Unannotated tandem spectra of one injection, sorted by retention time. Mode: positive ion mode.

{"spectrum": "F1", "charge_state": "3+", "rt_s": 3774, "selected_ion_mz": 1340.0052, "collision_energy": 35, "peak_mz": [1634.3805, 1621.7448, 1621.0565, 1620.2428, 1490.9298, 1478.2125, 1421.7847, 1421.0598, 1420.4279, 1384.3708, 1371.6848, 1370.9968, 1215.1394, 1044.1925], "intensity": [2912, 5239, 8334, 1488, 2469, 9999, 2619, 2055, 1548, 3632, 4157, 5043, 1777, 1432]}

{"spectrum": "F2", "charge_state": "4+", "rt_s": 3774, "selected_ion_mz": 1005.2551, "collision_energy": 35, "peak_mz": [1371.2030, 1228.7054, 1141.6198, 1092.1492, 1081.6412, 1080.5558, 987.1591, 985.8777, 942.8430, 867.6934, 843.3833, 730.8911, 705.6365, 681.5750], "intensity": [1925, 3137, 1721, 9999, 1822, 3149, 2361, 3720, 2276, 3100, 5341, 1566, 2700, 6410]}

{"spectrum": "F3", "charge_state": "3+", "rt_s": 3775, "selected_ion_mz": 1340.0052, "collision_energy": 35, "peak_mz": [1634.6534, 1633.8105, 1621.3857, 1620.6073, 1491.4154, 1490.5510, 1477.7986, 1421.2491, 1420.2255, 1384.7635, 1383.7339, 1371.3783, 1370.4116, 1227.3440], "intensity": [5805, 4487, 3283, 9999, 4443, 3906, 3740, 2666, 1439, 4343, 3532, 4209, 2546, 1531]}

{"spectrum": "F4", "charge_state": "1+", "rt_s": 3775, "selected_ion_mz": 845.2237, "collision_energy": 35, "peak_mz": [809.1041, 782.9189, 716.7592, 669.2520, 647.2687, 598.6396, 559.0901, 519.0435, 499.0581, 337.1556, 307.1590, 305.2471, 287.1014, 271.2408], "intensity": [413, 543, 402, 449, 551, 644, 4668, 445, 1005, 9999, 417, 856, 1061, 428]}

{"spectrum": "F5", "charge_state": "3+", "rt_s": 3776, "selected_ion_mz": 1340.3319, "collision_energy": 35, "peak_mz": [1635.1028, 1634.2646, 1621.4175, 1620.4869, 1491.8279, 1490.9796, 1478.8837, 1478.0519, 1421.4270, 1384.9210, 1383.9264, 1371.4924, 1370.6848, 777.0825], "intensity": [2036, 4340, 9999, 3169, 1949, 3266, 2885, 7709, 3127, 2199, 2245, 6503, 3352, 1434]}

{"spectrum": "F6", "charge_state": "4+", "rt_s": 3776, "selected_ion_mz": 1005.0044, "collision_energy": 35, "peak_mz": [1228.8063, 1168.9092, 1142.5225, 1091.7555, 1081.7142, 1079.7871, 1018.2330, 985.8748, 917.9714, 913.1172, 885.4807, 868.0515, 843.2297, 777.1849], "intensity": [2005, 2815, 1741, 2414, 4487, 2098, 1832, 4323, 4809, 1653, 1913, 1721, 9999, 2400]}

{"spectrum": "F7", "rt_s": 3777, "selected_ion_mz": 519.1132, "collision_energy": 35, "peak_mz": [501.1210, 475.1221, 433.0855, 271.0189], "intensity": [412, 564, 2428, 9999]}

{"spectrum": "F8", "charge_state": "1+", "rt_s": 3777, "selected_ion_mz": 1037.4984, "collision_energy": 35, "peak_mz": [1019.3888, 1001.2183, 983.3989, 977.8164, 875.4137, 839.5850], "intensity": [7406, 9999, 672, 412, 434, 702]}

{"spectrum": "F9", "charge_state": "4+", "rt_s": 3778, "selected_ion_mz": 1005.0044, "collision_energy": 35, "peak_mz": [1228.6219, 1227.1321, 1199.5200, 1141.7729, 1091.8290, 1091.1350, 1018.7622, 991.6018, 987.2786, 947.7595, 922.6610, 886.5743, 867.9701, 681.3893], "intensity": [2395, 3464, 2457, 9999, 6293, 3310, 2441, 4231, 2402, 3332, 2966, 3349, 5995, 5556]}

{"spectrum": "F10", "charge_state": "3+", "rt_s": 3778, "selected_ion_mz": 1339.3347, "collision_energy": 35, "peak_mz": [1635.3120, 1634.6161, 1621.7548, 1620.9419, 1491.7789, 1478.8939, 1478.0385, 1421.0591, 1384.5785, 1371.8192, 1371.1808, 1370.5757, 1130.5295, 776.9879], "intensity": [899, 1130, 9999, 3537, 1421, 5693, 5561, 2929, 1462, 4626, 2033, 1855, 949, 1061]}

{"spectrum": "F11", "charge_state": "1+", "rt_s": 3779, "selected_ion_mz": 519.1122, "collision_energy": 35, "peak_mz": [433.0255, 271.0216], "intensity": [2267, 9999]}

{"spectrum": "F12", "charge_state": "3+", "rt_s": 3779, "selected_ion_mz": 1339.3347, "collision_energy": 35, "peak_mz": [1635.4760, 1622.1027, 1621.1776, 1478.8553, 1477.8710, 1421.9398, 1421.0453, 1372.8333, 1371.8867, 1371.1372, 1215.7886, 1130.7555, 1044.8796, 777.1747], "intensity": [886, 9999, 5029, 9198, 1935, 4025, 1102, 894, 5224, 2915, 1160, 885, 1135, 1432]}

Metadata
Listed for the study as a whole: Petroselinum crispum, blank sample
Mass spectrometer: LTQ-FT (Thermo Fisher Scientific)
Run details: treatment: greenhouse grown, 15N labeled; organism: Petroselinum crispum; tissue: shoot; cultivar: Paramount
Study: LC-MS analysis of parsley
Repository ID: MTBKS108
